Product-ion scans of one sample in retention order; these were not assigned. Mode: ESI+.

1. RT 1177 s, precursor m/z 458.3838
1) 127.075	10000
2) 233.160	5005
3) 181.015	4082
4) 402.258	3191
5) 308.298	3184
6) 177.113	3049
7) 203.090	2808
8) 199.027	1987
9) 315.106	1962
10) 153.022	1879
11) 109.074	1848
12) 185.031	1288
13) 71.104	1246
14) 189.051	1135
15) 209.262	1060
16) 85.093	1005
17) 133.084	916
18) 56.943	869

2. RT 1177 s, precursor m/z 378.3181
1) 286.239	10000
2) 322.090	1978
3) 266.108	1796
4) 265.064	845
5) 336.220	776
6) 56.999	641
7) 104.995	574
8) 321.093	444
9) 61.907	351
10) 70.999	195
11) 134.962	180
12) 73.968	178
13) 85.006	171
14) 68.988	159
15) 97.054	150
16) 88.873	141
17) 58.035	126
18) 300.278	121

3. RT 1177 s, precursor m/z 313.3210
1) 91.103	10000
2) 149.019	4546
3) 57.010	461
4) 225.036	358
5) 99.029	174
6) 71.031	144
7) 223.028	130
8) 227.105	125
9) 241.062	116
10) 95.072	114

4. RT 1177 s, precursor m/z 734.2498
1) 238.233	10000
2) 183.936	1724
3) 154.105	982
4) 112.117	734
5) 255.179	726
6) 140.013	714
7) 94.920	630
8) 210.181	598
9) 168.176	565
10) 81.032	562
11) 196.152	524
12) 490.471	436
13) 97.118	402
14) 490.024	393
15) 211.115	380
16) 174.171	341
17) 125.915	302
18) 182.000	299

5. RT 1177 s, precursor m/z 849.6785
1) 449.387	10000
2) 423.337	2328
3) 184.081	2147
4) 185.119	618
5) 488.380	550
6) 447.152	488
7) 425.198	486
8) 228.147	460
9) 725.633	424
10) 557.522	342
11) 589.469	338
12) 502.683	317
13) 170.797	316
14) 104.059	294
15) 534.371	288
16) 666.425	285
17) 511.108	281
18) 407.417	280

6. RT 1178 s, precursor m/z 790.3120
1) 491.095	10000
2) 773.331	8350
3) 490.237	7178
4) 489.865	6455
5) 535.042	6045
6) 295.261	5278
7) 269.275	4512
8) 533.852	3838
9) 534.216	3757
10) 97.077	3733
11) 268.269	3167
12) 294.271	2961
13) 68.963	2766
14) 83.023	2715
15) 184.018	1786
16) 84.060	1366
17) 312.261	1349
18) 98.050	1348

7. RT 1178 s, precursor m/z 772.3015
1) 489.993	10000
2) 491.057	7129
3) 534.034	3806
4) 295.296	2981
5) 269.299	2747
6) 184.048	2522
7) 535.125	2197
8) 97.111	2184
9) 268.295	1801
10) 69.018	1508
11) 294.339	1359
12) 74.007	1080
13) 98.077	1073
14) 111.119	1014
15) 729.418	893
16) 70.998	838
17) 112.049	820
18) 85.100	797

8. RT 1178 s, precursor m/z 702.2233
1) 490.054	10000
2) 534.093	3704
3) 69.058	2109
4) 198.228	1864
5) 83.084	1460
6) 224.204	1060
7) 111.146	832
8) 74.023	614
9) 658.284	493
10) 140.099	349
11) 242.139	346
12) 125.143	287
13) 168.078	232
14) 154.142	219
15) 71.041	211
16) 355.112	201
17) 184.080	175
18) 98.096	165

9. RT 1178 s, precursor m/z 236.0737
1) 218.973	10000
2) 140.979	6270
3) 57.009	5279
4) 95.098	5189
5) 180.128	3821
6) 104.091	1792
7) 55.898	1406
8) 105.059	1352
9) 58.046	1339
10) 133.115	1290
11) 135.112	1027
12) 178.981	906
13) 76.889	732
14) 162.092	569
15) 171.031	554
16) 218.270	476
17) 190.107	453
18) 110.107	396

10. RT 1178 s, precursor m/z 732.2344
1) 254.196	10000
2) 236.184	6377
3) 210.250	4651
4) 95.115	4434
5) 81.058	3403
6) 109.093	2817
7) 97.118	2362
8) 123.097	1895
9) 83.060	1566
10) 137.090	1562
11) 68.999	1536
12) 111.127	1365
13) 66.957	1161
14) 140.101	1122
15) 112.028	898
16) 98.024	828
17) 154.016	807
18) 180.092	688

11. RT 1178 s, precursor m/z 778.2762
1) 95.087	10000
2) 184.119	5200
3) 490.052	4944
4) 156.061	3899
5) 142.054	1953
6) 428.911	1576
7) 512.931	1576
8) 544.894	1283
9) 82.988	1138
10) 138.044	848
11) 581.047	812
12) 74.039	736
13) 71.030	714
14) 580.707	693
15) 93.109	678
16) 155.128	640
17) 485.715	625
18) 470.747	616

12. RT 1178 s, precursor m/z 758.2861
1) 184.050	10000
2) 299.039	1554
3) 359.053	1095
4) 475.921	784
5) 415.015	714
6) 239.123	417
7) 520.220	417
8) 519.825	379
9) 224.984	377
10) 476.274	347
11) 490.009	337
12) 344.970	316
13) 355.079	316
14) 429.109	311
15) 281.107	304
16) 149.012	292
17) 167.015	287
18) 86.088	284

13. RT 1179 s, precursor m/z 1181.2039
1) 182.110	10000
2) 183.068	4033
3) 126.069	2081
4) 140.003	1261
5) 112.038	1213
6) 199.126	1008
7) 200.213	908
8) 704.182	721
9) 84.027	558
10) 244.256	453
11) 723.309	424
12) 243.101	410
13) 100.061	406
14) 431.248	387
15) 163.881	367
16) 95.015	340
17) 600.405	336
18) 141.002	309

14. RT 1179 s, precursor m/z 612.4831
1) 369.363	10000
2) 370.452	9556
3) 368.387	4363
4) 123.082	1471
5) 313.192	1156
6) 124.121	1149
7) 361.242	867
8) 311.244	728
9) 133.108	676
10) 555.405	637
11) 473.303	508
12) 417.350	450
13) 329.230	393
14) 89.051	379
15) 354.991	357
16) 102.073	349
17) 81.076	304
18) 283.233	282

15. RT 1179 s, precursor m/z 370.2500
1) 314.175	10000
2) 300.042	3855
3) 299.186	3557
4) 149.074	3025
5) 167.006	2847
6) 167.951	2211
7) 150.035	1805
8) 355.307	1185
9) 282.013	762
10) 258.086	679
11) 308.304	579
12) 57.022	563
13) 328.167	550
14) 284.202	373
15) 226.143	302
16) 243.096	275
17) 72.978	265
18) 224.877	253

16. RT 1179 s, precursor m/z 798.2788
1) 184.063	10000
2) 413.260	2656
3) 228.202	947
4) 408.365	910
5) 615.426	751
6) 413.691	726
7) 780.285	721
8) 575.543	682
9) 428.520	667
10) 227.182	590
11) 124.969	562
12) 277.094	539
13) 474.003	513
14) 166.870	498
15) 104.010	479
16) 602.279	421
17) 615.846	400
18) 733.687	394

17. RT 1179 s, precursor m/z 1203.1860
1) 1203.193	10000
2) 103.967	2474
3) 897.236	1996
4) 665.899	1621
5) 436.963	1479
6) 916.647	1300
7) 636.258	1182
8) 470.126	1093
9) 725.065	1091
10) 800.353	1040
11) 359.357	972
12) 727.229	958
13) 835.211	911
14) 109.064	903
15) 807.226	886
16) 365.730	877
17) 338.736	869
18) 931.826	863

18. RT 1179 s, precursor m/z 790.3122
1) 184.085	10000
2) 774.347	7544
3) 491.077	5249
4) 83.063	3328
5) 490.765	3130
6) 489.900	2959
7) 490.239	2491
8) 534.875	2439
9) 97.110	2302
10) 294.162	2012
11) 295.198	1901
12) 313.328	1694
13) 68.970	1455
14) 270.300	1367
15) 71.052	1295
16) 475.674	1274
17) 312.227	1216
18) 470.739	1210

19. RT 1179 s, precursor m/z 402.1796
1) 99.082	10000
2) 347.168	6431
3) 226.060	6299
4) 225.002	5815
5) 240.013	5122
6) 296.129	5039
7) 222.108	3594
8) 300.054	3594
9) 100.014	3467
10) 239.110	3169
11) 291.098	2910
12) 221.083	2581
13) 314.080	2009
14) 295.161	1880
15) 149.036	1838
16) 171.196	1738
17) 385.385	1626
18) 167.066	1593

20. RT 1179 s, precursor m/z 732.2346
1) 255.161	10000
2) 95.096	5356
3) 254.141	4954
4) 237.149	4775
5) 184.015	4021
6) 236.254	3911
7) 81.088	3459
8) 210.098	2812
9) 96.126	2478
10) 109.105	2369
11) 68.961	1779
12) 123.102	1740
13) 97.079	1587
14) 137.066	1418
15) 112.004	1375
16) 126.124	1287
17) 111.152	1202
18) 110.138	1121

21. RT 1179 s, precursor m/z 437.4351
1) 382.195	10000
2) 133.051	3237
3) 326.271	2798
4) 109.139	2678
5) 57.007	2676
6) 97.036	2607
7) 69.016	2593
8) 89.027	2267
9) 85.072	1786
10) 82.996	1758
11) 111.081	1542
12) 421.316	1362
13) 151.070	1321
14) 420.363	1312
15) 123.133	1270
16) 112.108	1187
17) 95.003	1131
18) 239.191	1088

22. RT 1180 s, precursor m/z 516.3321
1) 102.072	10000
2) 481.445	6006
3) 404.150	4226
4) 460.253	3264
5) 119.063	3103
6) 341.265	2937
7) 186.050	1790
8) 414.179	1208
9) 403.214	1092
10) 415.085	1091
11) 95.029	1086
12) 498.325	865
13) 141.009	779
14) 203.903	740
15) 85.054	640
16) 120.982	595
17) 459.295	589
18) 348.262	577

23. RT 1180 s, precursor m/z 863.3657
1) 73.954	10000
2) 97.124	5200
3) 489.817	4390
4) 589.809	3889
5) 590.364	3506
6) 431.236	3313
7) 266.126	3291
8) 423.283	2754
9) 492.088	2517
10) 368.086	2507
11) 311.387	2499
12) 184.164	2391
13) 805.437	2297
14) 104.109	2279
15) 451.105	2069
16) 226.925	2010
17) 665.114	2006
18) 725.082	1980

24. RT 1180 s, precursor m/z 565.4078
1) 409.308	10000
2) 105.127	8202
3) 184.020	5372
4) 509.341	4879
5) 424.289	2368
6) 353.204	2307
7) 86.054	2193
8) 547.527	1172
9) 185.083	1059
10) 253.074	995
11) 125.006	936
12) 123.050	916
13) 424.673	857
14) 435.245	850
15) 59.988	805
16) 189.070	777
17) 111.043	721
18) 295.133	717

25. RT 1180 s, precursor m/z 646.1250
1) 489.898	10000
2) 490.280	7158
3) 69.022	6098
4) 168.080	5601
5) 125.085	5128
6) 533.901	3342
7) 83.104	3219
8) 521.929	2553
9) 81.021	2322
10) 475.791	2205
11) 184.101	2045
12) 534.416	1877
13) 101.064	1843
14) 438.029	1833
15) 454.041	1814
16) 352.134	1757
17) 602.258	1702
18) 629.163	1695

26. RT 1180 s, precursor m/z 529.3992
1) 184.114	10000
2) 104.111	7373
3) 511.511	1791
4) 86.076	509
5) 346.287	227
6) 417.233	211
7) 59.988	185
8) 258.033	173
9) 125.006	157
10) 102.105	143
11) 473.166	122
12) 185.118	100

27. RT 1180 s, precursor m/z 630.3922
1) 377.223	10000
2) 433.315	9258
3) 489.375	5669
4) 142.093	4368
5) 321.109	1072
6) 87.978	531
7) 433.978	178
8) 183.934	145
9) 377.848	134
10) 74.046	130
11) 133.013	113
12) 265.138	103
13) 357.185	102

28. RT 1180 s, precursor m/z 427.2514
1) 203.141	10000
2) 185.095	2988
3) 139.130	2964
4) 228.978	2405
5) 71.095	1418
6) 297.060	1370
7) 121.077	1185
8) 57.022	1016
9) 281.103	893
10) 265.054	852
11) 214.999	665
12) 279.134	647
13) 213.007	534
14) 295.100	414
15) 327.262	362
16) 230.938	315
17) 347.124	314
18) 197.041	313

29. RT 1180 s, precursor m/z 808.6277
1) 408.314	10000
2) 184.083	4768
3) 423.362	2205
4) 86.092	405
5) 94.946	268
6) 491.027	237
7) 625.561	233
8) 408.923	151
9) 790.507	145
10) 409.237	139
11) 603.558	134
12) 71.080	134
13) 407.894	132
14) 490.057	126
15) 146.842	121
16) 313.316	117
17) 288.952	115
18) 749.604	114

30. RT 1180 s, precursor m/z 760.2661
1) 184.046	10000
2) 282.210	5903
3) 239.157	1465
4) 95.080	1334
5) 298.916	1256
6) 300.063	1147
7) 301.122	1119
8) 359.011	1108
9) 361.052	801
10) 287.214	723
11) 141.098	676
12) 286.093	634
13) 149.008	632
14) 184.981	615
15) 417.030	533
16) 355.117	513
17) 299.276	511
18) 505.125	511

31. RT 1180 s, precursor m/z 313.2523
1) 91.024	10000
2) 148.946	4509
3) 57.042	489
4) 225.052	388
5) 99.082	356
6) 257.089	165
7) 241.136	137
8) 71.098	126
9) 95.101	124
10) 73.037	123
11) 55.010	116
12) 201.066	111
13) 81.038	110
14) 223.144	110
15) 295.122	102

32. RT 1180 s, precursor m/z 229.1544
1) 100.046	10000
2) 69.017	2224
3) 107.961	1611
4) 114.071	1501
5) 115.000	1347
6) 54.929	1297
7) 151.011	1108
8) 56.981	987
9) 88.052	762
10) 144.900	730
11) 95.038	709
12) 173.024	651
13) 105.133	647
14) 159.065	644
15) 72.982	569
16) 97.009	509
17) 67.096	482
18) 211.000	459

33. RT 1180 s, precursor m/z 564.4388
1) 104.126	10000
2) 105.126	2820
3) 409.297	2412
4) 509.365	1385
5) 184.120	984
6) 353.255	777
7) 424.350	481
8) 529.462	366
9) 547.535	268
10) 123.072	218
11) 491.565	204
12) 125.021	183
13) 84.938	174
14) 368.259	166
15) 511.442	165
16) 197.085	161
17) 83.025	153
18) 71.025	148

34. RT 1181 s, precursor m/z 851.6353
1) 369.383	10000
2) 368.352	8169
3) 370.347	5112
4) 653.583	3237
5) 202.156	2571
6) 285.250	1447
7) 123.062	1317
8) 284.267	1142
9) 312.207	956
10) 652.681	950
11) 511.471	930
12) 203.132	844
13) 403.202	711
14) 184.224	648
15) 402.346	647
16) 468.293	617
17) 124.116	575
18) 311.315	558

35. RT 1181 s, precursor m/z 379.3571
1) 323.091	10000
2) 267.069	7705
3) 266.027	5493
4) 322.110	3689
5) 57.021	2188
6) 265.048	1895
7) 83.052	1589
8) 68.947	1437
9) 81.000	1243
10) 111.095	1140
11) 109.079	1034
12) 123.090	1030
13) 58.008	554
14) 125.069	513
15) 231.970	508
16) 319.265	502
17) 250.055	478
18) 137.070	474

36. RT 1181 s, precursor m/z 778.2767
1) 533.957	10000
2) 490.098	9673
3) 744.390	8120
4) 142.026	6812
5) 95.072	5610
6) 183.995	5610
7) 719.245	3484
8) 83.005	3225
9) 719.595	3145
10) 471.940	2922
11) 431.341	2900
12) 386.799	2524
13) 491.075	2362
14) 513.800	2328
15) 266.140	2046
16) 596.455	1932
17) 519.285	1931
18) 545.908	1921

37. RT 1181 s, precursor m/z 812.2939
1) 184.083	10000
2) 414.284	9106
3) 413.238	7861
4) 616.248	2321
5) 656.221	1232
6) 377.007	1069
7) 615.843	1068
8) 301.029	1058
9) 585.026	1029
10) 598.117	928
11) 758.079	870
12) 712.157	864
13) 368.373	776
14) 382.107	743
15) 138.163	659
16) 387.383	605
17) 123.066	593
18) 386.250	584

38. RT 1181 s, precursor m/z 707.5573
1) 340.330	10000
2) 283.281	1029
3) 123.149	880
4) 286.111	564
5) 168.137	359
6) 366.223	292
7) 184.139	263
8) 451.453	241
9) 102.038	240
10) 339.885	210
11) 85.981	188
12) 166.118	156
13) 81.044	147
14) 647.430	143
15) 341.006	120
16) 408.239	112
17) 422.402	102

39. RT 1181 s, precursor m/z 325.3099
1) 69.009	10000
2) 56.953	3635
3) 269.106	3466
4) 213.130	2049
5) 83.072	1488
6) 109.108	1253
7) 307.180	1224
8) 95.077	1064
9) 106.987	815
10) 71.053	767
11) 81.076	754
12) 121.120	740
13) 241.228	736
14) 283.082	729
15) 255.202	705
16) 157.019	699
17) 187.099	601
18) 215.070	590

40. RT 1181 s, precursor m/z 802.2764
1) 413.214	10000
2) 281.205	9785
3) 263.313	7969
4) 264.281	7573
5) 280.199	4717
6) 307.310	3738
7) 251.208	3674
8) 785.444	3279
9) 306.225	2800
10) 109.122	2764
11) 252.122	2690
12) 95.023	2576
13) 785.100	2109
14) 263.974	1990
15) 184.056	1863
16) 212.142	1519
17) 246.216	1519
18) 282.043	1316

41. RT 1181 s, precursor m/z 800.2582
1) 328.319	10000
2) 784.492	5381
3) 517.960	2922
4) 267.260	2742
5) 81.006	2510
6) 368.341	2407
7) 95.100	2375
8) 369.381	2375
9) 97.114	2133
10) 109.114	1964
11) 184.019	1862
12) 83.061	1818
13) 123.065	1768
14) 111.128	1694
15) 85.001	1295
16) 71.003	1219
17) 657.012	916
18) 370.225	887

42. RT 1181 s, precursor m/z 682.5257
1) 493.365	10000
2) 383.213	7021
3) 109.140	2330
4) 154.997	2028
5) 67.018	876
6) 95.028	634
7) 493.941	517
8) 282.218	512
9) 165.100	451
10) 184.116	426
11) 265.222	350
12) 172.955	334
13) 492.819	318
14) 123.006	317
15) 72.947	312
16) 488.856	303
17) 167.156	302
18) 97.131	298

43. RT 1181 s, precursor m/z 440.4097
1) 440.407	10000
2) 340.318	4961
3) 283.184	1185
4) 300.285	803
5) 380.326	564
6) 85.012	497
7) 398.696	491
8) 423.284	442
9) 184.132	432
10) 422.252	388
11) 80.952	378
12) 89.065	325
13) 370.740	325
14) 384.699	301
15) 177.151	286
16) 57.041	285
17) 133.050	276
18) 70.971	275

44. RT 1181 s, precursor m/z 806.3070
1) 490.051	10000
2) 95.049	4143
3) 97.096	4140
4) 83.055	4068
5) 109.104	3813
6) 184.057	3655
7) 81.052	3436
8) 123.151	2966
9) 222.153	2504
10) 240.137	2006
11) 533.992	1574
12) 111.072	1462
13) 254.134	1393
14) 310.242	1307
15) 126.054	1200
16) 154.177	1179
17) 140.101	1152
18) 74.017	1124

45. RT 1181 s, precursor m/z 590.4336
1) 104.093	10000
2) 184.079	963
3) 86.089	369
4) 85.094	342
5) 433.337	323
6) 125.009	278
7) 449.261	196
8) 60.047	169
9) 89.078	164
10) 489.269	153
11) 377.241	150
12) 572.385	147
13) 133.025	140

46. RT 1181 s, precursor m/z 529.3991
1) 184.074	10000
2) 104.099	6958
3) 185.070	2605
4) 512.394	2220
5) 105.066	1885
6) 369.123	787
7) 369.436	573
8) 418.270	336
9) 87.081	308
10) 347.262	279
11) 86.027	272
12) 495.374	253
13) 474.361	249
14) 383.209	209
15) 453.263	199
16) 258.006	198
17) 127.044	193
18) 59.989	168

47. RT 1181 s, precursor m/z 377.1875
1) 265.105	10000
2) 321.194	9419
3) 57.047	1157
4) 335.218	129

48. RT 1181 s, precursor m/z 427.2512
1) 203.073	10000
2) 204.115	7227
3) 229.988	6924
4) 228.993	6855
5) 298.082	4934
6) 139.116	3081
7) 185.100	3035
8) 282.089	2979
9) 266.042	2908
10) 297.057	2549
11) 280.136	2391
12) 71.046	2194
13) 281.053	2159
14) 214.973	2087
15) 265.042	2032
16) 296.074	1952
17) 214.035	1835
18) 140.165	1726

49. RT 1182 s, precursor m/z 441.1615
1) 99.038	10000
2) 385.248	5389
3) 352.116	4283
4) 381.317	4207
5) 159.081	4081
6) 181.103	2699
7) 315.193	2153
8) 265.317	2007
9) 95.081	1692
10) 57.036	1466
11) 153.067	1454
12) 341.338	1263
13) 81.017	1248
14) 357.280	1217
15) 329.132	1115
16) 83.011	1096
17) 149.104	1083
18) 203.098	962

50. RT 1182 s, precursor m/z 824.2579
1) 184.103	10000
2) 423.231	5066
3) 424.253	5000
4) 806.367	674
5) 240.189	636
6) 335.059	617
7) 86.108	608
8) 490.184	540
9) 82.987	539
10) 806.690	512
11) 658.488	425
12) 97.053	424
13) 81.044	421
14) 341.388	392
15) 424.708	388
16) 377.117	370
17) 574.388	353
18) 591.939	350

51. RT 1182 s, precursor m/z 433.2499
1) 378.222	10000
2) 322.092	5317
3) 321.114	2441
4) 377.218	1772
5) 265.058	1387
6) 266.085	1220
7) 56.996	281
8) 377.767	213
9) 202.171	106
10) 119.109	106

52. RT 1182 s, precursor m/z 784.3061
1) 784.315	10000
2) 328.260	5957
3) 95.083	5049
4) 280.248	3877
5) 263.261	3848
6) 184.020	3477
7) 97.100	3308
8) 109.064	3264
9) 85.037	2676
10) 306.253	2615
11) 123.083	2476
12) 267.327	2322
13) 83.097	2068
14) 70.974	2010
15) 518.118	1816
16) 262.264	1766
17) 111.103	1475
18) 284.357	1229

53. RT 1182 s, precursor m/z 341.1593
1) 57.027	10000
2) 71.092	6244
3) 85.078	4394
4) 95.084	3949
5) 99.009	2394
6) 81.101	2300
7) 109.097	2012
8) 83.099	1957
9) 97.100	1933
10) 285.267	1717
11) 66.992	1681
12) 69.064	1564
13) 91.020	1562
14) 72.991	1551
15) 54.985	1087
16) 123.148	950
17) 111.122	949
18) 324.990	626

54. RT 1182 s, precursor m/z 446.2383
1) 99.071	10000
2) 359.986	6860
3) 204.115	2605
4) 428.264	2189
5) 73.001	2080
6) 369.387	1997
7) 359.140	1946
8) 91.092	1852
9) 203.060	1807
10) 149.085	1379
11) 342.010	1377
12) 158.999	1241
13) 205.173	1204
14) 119.023	875
15) 123.124	872
16) 325.986	780
17) 202.031	768
18) 225.117	759

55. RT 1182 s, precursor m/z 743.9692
1) 489.966	10000
2) 538.826	4846
3) 534.065	4785
4) 620.855	4128
5) 266.231	2374
6) 496.768	2245
7) 454.810	2081
8) 97.076	2010
9) 511.689	1731
10) 83.063	1630
11) 413.017	936
12) 620.002	905
13) 111.065	809
14) 427.843	805
15) 412.670	773
16) 469.769	719
17) 547.941	715
18) 512.097	682

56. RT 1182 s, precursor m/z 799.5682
1) 368.393	10000
2) 184.068	3530
3) 123.091	1108
4) 312.329	634
5) 395.309	597
6) 656.066	360
7) 167.149	317
8) 394.237	276
9) 329.245	249
10) 659.438	220
11) 95.032	207
12) 83.055	203
13) 124.024	199
14) 490.435	188
15) 294.092	173
16) 753.696	168
17) 166.039	163
18) 170.000	161

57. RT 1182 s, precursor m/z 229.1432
1) 100.049	10000
2) 69.051	1558
3) 114.083	1190
4) 115.081	1008
5) 108.036	398
6) 95.116	357
7) 96.990	351
8) 173.102	309
9) 150.979	296
10) 145.016	294
11) 159.111	286
12) 105.038	284
13) 142.005	278
14) 83.022	264
15) 123.156	237
16) 70.030	236
17) 211.121	206
18) 187.025	198

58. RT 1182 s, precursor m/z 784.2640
1) 184.055	10000
2) 329.215	7017
3) 95.092	6216
4) 81.039	4822
5) 263.270	4666
6) 281.302	4641
7) 109.125	4126
8) 97.124	3645
9) 264.222	3240
10) 70.972	3142
11) 85.081	3054
12) 280.311	2773
13) 267.303	2571
14) 124.066	2385
15) 110.094	2345
16) 123.138	2285
17) 307.269	2261
18) 518.069	2192

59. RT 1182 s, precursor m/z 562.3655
1) 377.225	10000
2) 433.293	9170
3) 73.997	6714
4) 489.323	6265
5) 321.095	1307
6) 544.547	432
7) 104.093	352
8) 202.008	230
9) 526.505	229
10) 102.083	192
11) 449.273	181
12) 236.219	178
13) 376.771	178
14) 534.144	176
15) 109.956	173
16) 329.086	152
17) 320.752	150
18) 491.042	145

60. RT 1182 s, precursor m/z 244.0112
1) 83.017	10000
2) 54.976	8726
3) 159.924	2788
4) 72.954	2330
5) 216.061	1359
6) 226.151	1204
7) 188.081	795
8) 111.999	787
9) 130.033	629
10) 141.120	604
11) 158.025	598
12) 57.041	568
13) 169.979	492
14) 102.054	488
15) 58.022	487
16) 81.103	481
17) 121.069	440
18) 161.942	437

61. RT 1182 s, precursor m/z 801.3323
1) 328.390	10000
2) 784.352	4827
3) 267.172	4104
4) 518.020	3477
5) 184.026	2380
6) 97.114	2219
7) 109.110	1899
8) 85.055	1852
9) 80.963	1696
10) 369.196	1624
11) 368.400	1534
12) 71.079	1515
13) 83.065	1443
14) 370.446	1290
15) 123.128	1198
16) 111.120	1143
17) 137.068	684
18) 266.151	616

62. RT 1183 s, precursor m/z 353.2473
1) 241.085	10000
2) 297.220	7949
3) 57.070	6548
4) 279.235	3093
5) 335.268	1758
6) 223.039	939
7) 99.023	607
8) 201.207	587
9) 269.262	519
10) 95.072	491
11) 213.141	484
12) 123.153	468
13) 85.004	369
14) 83.028	360
15) 111.124	356
16) 239.139	312
17) 69.037	305
18) 325.320	305

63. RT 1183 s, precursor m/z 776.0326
1) 510.885	10000
2) 578.926	7295
3) 426.701	5796
4) 716.039	5757
5) 515.020	5732
6) 483.936	5229
7) 469.005	4214
8) 542.974	3667
9) 184.009	3103
10) 441.731	3042
11) 606.074	2710
12) 552.889	2019
13) 515.861	1888
14) 356.990	1698
15) 565.020	1669
16) 476.007	1478
17) 312.306	1337
18) 400.840	1322

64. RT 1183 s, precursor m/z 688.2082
1) 490.049	10000
2) 534.016	3657
3) 69.036	1963
4) 97.105	1896
5) 184.208	1625
6) 83.012	1132
7) 210.151	873
8) 111.128	765
9) 73.961	666
10) 228.123	495
11) 644.229	464
12) 140.115	290
13) 154.012	201
14) 126.101	181
15) 98.037	169
16) 522.044	131
17) 125.090	107

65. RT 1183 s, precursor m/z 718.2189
1) 240.252	10000
2) 222.223	5630
3) 95.071	4509
4) 109.087	3950
5) 196.134	3818
6) 123.110	3455
7) 97.130	3171
8) 80.983	3091
9) 112.099	1411
10) 66.983	1285
11) 98.059	1226
12) 140.052	1028
13) 137.175	939
14) 126.058	899
15) 205.094	798
16) 512.933	735
17) 194.155	641
18) 68.984	640

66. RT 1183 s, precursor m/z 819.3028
1) 784.250	10000
2) 263.287	8589
3) 280.076	7031
4) 419.277	7017
5) 184.083	6411
6) 306.188	5391
7) 310.357	3657
8) 281.284	2140
9) 109.130	1802
10) 262.249	1787
11) 251.274	1733
12) 268.296	1575
13) 245.165	1432
14) 740.026	1409
15) 185.041	1328
16) 324.164	1326
17) 419.687	1125
18) 123.995	1099

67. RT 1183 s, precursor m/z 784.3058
1) 184.076	10000
2) 95.029	5552
3) 81.062	4753
4) 97.122	4600
5) 329.299	4075
6) 281.233	4070
7) 109.079	3730
8) 263.260	2986
9) 84.994	2703
10) 307.315	2637
11) 328.275	2424
12) 83.082	2211
13) 268.278	2036
14) 123.159	1996
15) 280.300	1921
16) 741.390	1816
17) 518.006	1785
18) 262.313	1741

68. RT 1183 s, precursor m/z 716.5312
1) 226.978	10000
2) 397.257	9951
3) 511.388	5986
4) 681.596	5264
5) 184.092	5078
6) 490.108	5054
7) 170.992	3860
8) 415.192	3108
9) 189.104	3018
10) 511.772	2396
11) 83.054	1866
12) 89.120	1613
13) 533.948	1407
14) 212.085	1354
15) 467.354	1202
16) 125.104	1161
17) 699.488	999
18) 469.768	929

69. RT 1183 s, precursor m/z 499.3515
1) 186.024	10000
2) 443.320	2983
3) 166.006	2151
4) 204.005	1930
5) 387.211	643
6) 184.069	518
7) 123.090	498
8) 102.002	486
9) 442.289	456
10) 85.010	314
11) 185.150	307
12) 481.332	270
13) 102.935	252
14) 463.345	224
15) 186.989	160
16) 446.325	153
17) 173.086	144
18) 146.108	142

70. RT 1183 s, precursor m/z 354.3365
1) 354.341	10000
2) 88.015	5723
3) 298.197	3379
4) 242.071	2974
5) 57.024	2703
6) 336.316	1447
7) 241.008	1232
8) 280.107	1050
9) 58.918	936
10) 87.100	767
11) 57.957	650
12) 71.056	574
13) 95.104	407
14) 83.074	395
15) 123.025	390
16) 296.967	377
17) 109.081	332
18) 100.970	308

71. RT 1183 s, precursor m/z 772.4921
1) 490.060	10000
2) 534.092	4392
3) 268.239	2908
4) 294.286	2148
5) 97.038	1771
6) 83.071	1660
7) 184.067	1602
8) 68.958	1521
9) 216.154	1143
10) 111.082	862
11) 74.074	836
12) 85.066	640
13) 70.989	554
14) 728.275	533
15) 126.164	374
16) 140.090	367
17) 154.058	357
18) 674.249	317

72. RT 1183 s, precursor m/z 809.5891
1) 184.102	10000
2) 419.401	6030
3) 413.379	5166
4) 216.137	2213
5) 595.535	1683
6) 184.993	1464
7) 123.111	1047
8) 409.404	961
9) 142.107	778
10) 202.104	748
11) 626.500	709
12) 85.998	665
13) 138.131	662
14) 83.100	577
15) 424.126	531
16) 239.295	404
17) 408.259	392
18) 368.372	385

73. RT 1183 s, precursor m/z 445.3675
1) 203.151	10000
2) 358.904	9199
3) 204.101	5688
4) 427.293	4333
5) 73.016	2344
6) 185.142	2223
7) 149.024	2173
8) 91.102	2161
9) 340.983	1764
10) 298.106	1697
11) 186.060	1664
12) 167.044	1572
13) 56.936	1503
14) 165.110	1439
15) 139.116	1416
16) 71.063	1394
17) 354.116	1306
18) 221.087	1237

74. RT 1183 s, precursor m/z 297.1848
1) 241.128	10000
2) 297.182	8765
3) 227.054	8530
4) 56.949	8481
5) 279.247	6753
6) 223.120	3789
7) 54.989	3674
8) 225.076	2698
9) 81.019	2156
10) 69.030	1760
11) 72.984	1724
12) 226.093	1638
13) 91.048	1614
14) 133.138	1548
15) 83.053	1362
16) 281.036	1355
17) 228.989	1300
18) 213.164	1116

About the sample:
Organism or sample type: Homo sapiens
MS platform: Orbitrap Eclipse
Preparation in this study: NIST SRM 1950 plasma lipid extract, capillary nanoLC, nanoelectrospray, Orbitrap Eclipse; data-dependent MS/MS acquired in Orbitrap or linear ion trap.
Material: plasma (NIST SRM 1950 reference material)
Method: MS/MS in quadrupole linear ion trap
Dataset: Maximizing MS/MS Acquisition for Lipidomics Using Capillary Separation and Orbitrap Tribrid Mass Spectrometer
